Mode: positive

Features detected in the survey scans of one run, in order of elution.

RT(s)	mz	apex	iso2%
1048	528.557	1.7e1	-
1048	147.932	1.5e1	-
1048	568.582	4.4e1	-
1048	625.643	2.3e1	-
1048	572.518	2.2e1	-
1048	715.675	1.7e1	-
1049	605.566	3.6e1	-
1049	730.695	1.9e1	-
1049	557.464	1.6e1	-
1049	124.090	1.4e1	-
1049	530.464	9.6e0	-
1049	605.580	3.8e1	-
1049	552.556	3.7e1	-
1049	644.617	2.6e1	-
1049	643.590	1.9e1	-
1049	304.978	1.7e1	-
1049	112.083	1.4e1	-
1049	362.926	9.0e0	-
1050	622.609	4.7e1	-
1050	632.607	4.4e1	-
1050	582.592	3.8e1	-
1050	523.506	1.9e1	-
1050	495.467	1.6e1	-
1050	430.933	9.4e0	-
1050	273.168	5.1e1	-
1050	607.591	3.7e1	-
1050	675.635	2.0e1	-
1050	525.504	1.7e1	-
1050	518.461	1.5e1	-
1050	707.507	1.0e1	-
1050	365.883	1.0e1	-
1051	566.566	4.9e1	-
1051	590.567	4.0e1	-
1051	619.592	3.9e1	-
1051	537.511	3.1e1	-
1051	583.598	2.7e1	-
1051	229.143	2.2e1	-
1051	170.099	1.3e1	-
1051	564.549	4.4e1	-
1051	616.584	3.3e1	-
1051	581.566	3.0e1	-
1051	677.686	2.0e1	-
1051	496.498	1.7e1	-
1052	102.127	4.4e1	-
1052	575.518	3.1e1	-
1052	686.646	2.2e1	-
1052	552.545	4.4e1	-
1052	658.613	2.7e1	-
1053	620.610	5.9e1	-
1053	636.628	5.1e1	-
1053	567.562	2.7e1	-
1053	551.527	2.7e1	-
1053	626.574	2.7e1	-
1053	391.283	2.0e1	-
1053	406.324	1.9e1	-
1053	149.932	1.1e1	-
1053	580.570	4.9e1	-
1053	631.580	3.4e1	-
1053	652.678	2.4e1	-
1053	533.477	2.2e1	-
1054	522.506	2.9e1	-
1054	623.630	2.9e1	-
1054	149.938	1.0e1	-
1054	339.354	3.0e1	-
1054	217.107	3.0e1	-
1054	524.519	3.0e1	-
1054	529.435	1.6e1	-
1055	608.600	5.8e1	-
1055	595.603	3.0e1	-
1055	170.094	1.1e1	-
1055	182.191	3.6e1	-
1055	538.533	3.2e1	-
1055	585.509	2.5e1	-
1056	215.131	2.5e1	-
1056	794.267	1.6e1	-
1056	147.988	1.2e1	-
1056	792.249	5.9e1	-
1056	594.592	5.7e1	-
1056	597.621	1.6e1	-
1056	102.090	1.5e1	-
1057	610.622	4.3e1	-
1057	145.984	3.6e1	-
1057	656.606	2.0e1	-
1057	511.501	1.2e1	-
1057	635.621	3.7e1	-
1057	546.495	2.9e1	-
1057	702.860	2.6e1	-
1057	694.680	2.5e1	-
1057	136.024	1.2e1	-
1058	773.814	1.2e1	-
1058	558.495	1.8e1	-
1058	250.172	1.0e1	-
1059	551.525	2.9e1	-
1059	129.991	2.9e1	-
1059	601.550	2.4e1	-
1059	569.584	1.8e1	-
1059	525.500	1.5e1	-
1059	651.526	1.3e1	-
1059	554.560	3.9e1	-
1059	534.494	2.8e1	-
1059	496.480	2.2e1	-
1059	741.885	2.0e1	-
1060	580.577	5.6e1	-
1060	566.563	5.2e1	-
1060	362.928	4.6e1	-
1060	599.517	2.8e1	-
1060	587.520	2.7e1	-
1060	909.783	1.3e1	-
1060	691.513	1.3e1	-
1060	745.715	7.4e0	-
1060	662.652	4.7e1	-
1060	632.612	4.5e1	-
1060	674.658	3.3e1	-
1060	522.504	2.4e1	-
1060	734.795	2.3e1	-
1060	462.864	1.4e1	-
1060	518.477	1.2e1	-
1060	542.448	1.0e1	-
1061	650.645	4.9e1	-
1061	618.584	4.7e1	-
1061	658.641	2.9e1	-
1061	242.927	1.2e1	-
1061	576.547	4.2e1	-
1061	638.641	4.0e1	-
1061	562.530	3.9e1	-
1061	565.540	3.7e1	-
1061	567.552	3.2e1	-
1061	574.538	3.1e1	-
1061	273.174	3.1e1	-
1061	563.529	2.9e1	-
1061	401.935	2.3e1	-
1062	578.564	5.0e1	-
1062	552.554	4.3e1	-
1062	540.547	3.9e1	-
1062	603.559	3.8e1	-
1062	672.628	3.8e1	-
1062	551.546	2.5e1	-
1062	676.658	3.6e1	-
1062	560.518	2.9e1	-
1062	621.605	2.9e1	-
1062	548.507	2.9e1	-
1062	619.582	2.9e1	-
1062	547.494	2.6e1	-
1062	546.496	2.4e1	-
1062	510.490	2.2e1	-
1062	640.578	2.0e1	-
1063	606.581	5.4e1	-
1063	616.566	3.9e1	-
1063	575.518	3.8e1	-
1063	690.662	3.7e1	-
1063	617.559	3.3e1	-
1063	524.513	2.9e1	-
1063	628.573	2.9e1	-
1063	700.643	1.8e1	-
1063	504.451	1.4e1	-
1063	618.591	5.1e1	-
1063	590.573	5.0e1	-
1063	588.535	3.4e1	-
1063	553.541	3.0e1	-
1063	677.683	2.1e1	-
1063	718.709	1.8e1	-
1063	640.676	1.4e1	-
1063	505.447	1.4e1	-
1063	773.796	1.1e1	-
1064	620.603	5.7e1	-
1064	648.631	4.2e1	-
1064	609.454	3.7e1	-
1064	591.556	3.7e1	-
1064	615.558	3.2e1	-
1064	549.505	3.0e1	-
1064	645.601	2.9e1	-
1064	539.526	2.9e1	-
1064	704.704	2.6e1	-
1064	525.523	1.6e1	-
1064	506.466	1.5e1	-
1064	582.584	4.7e1	-
1064	596.596	4.4e1	-
1064	660.631	4.3e1	-
1064	545.474	2.8e1	-
1064	510.501	2.5e1	-
1064	670.621	2.2e1	-
1064	542.578	1.6e1	-
1064	509.486	1.5e1	-
1064	530.460	1.2e1	-
1065	602.552	3.4e1	-
1065	550.523	3.0e1	-
1065	563.520	3.0e1	-
1065	637.652	2.9e1	-
1065	642.603	2.4e1	-
1065	675.650	2.2e1	-
1066	622.621	5.8e1	-
1066	564.542	4.5e1	-
1066	593.574	4.3e1	-
1066	538.526	3.9e1	-
1066	607.588	3.7e1	-
1066	561.507	2.8e1	-
1066	600.542	2.7e1	-
1066	671.600	2.4e1	-
1066	217.109	2.3e1	-
1066	469.926	2.0e1	-
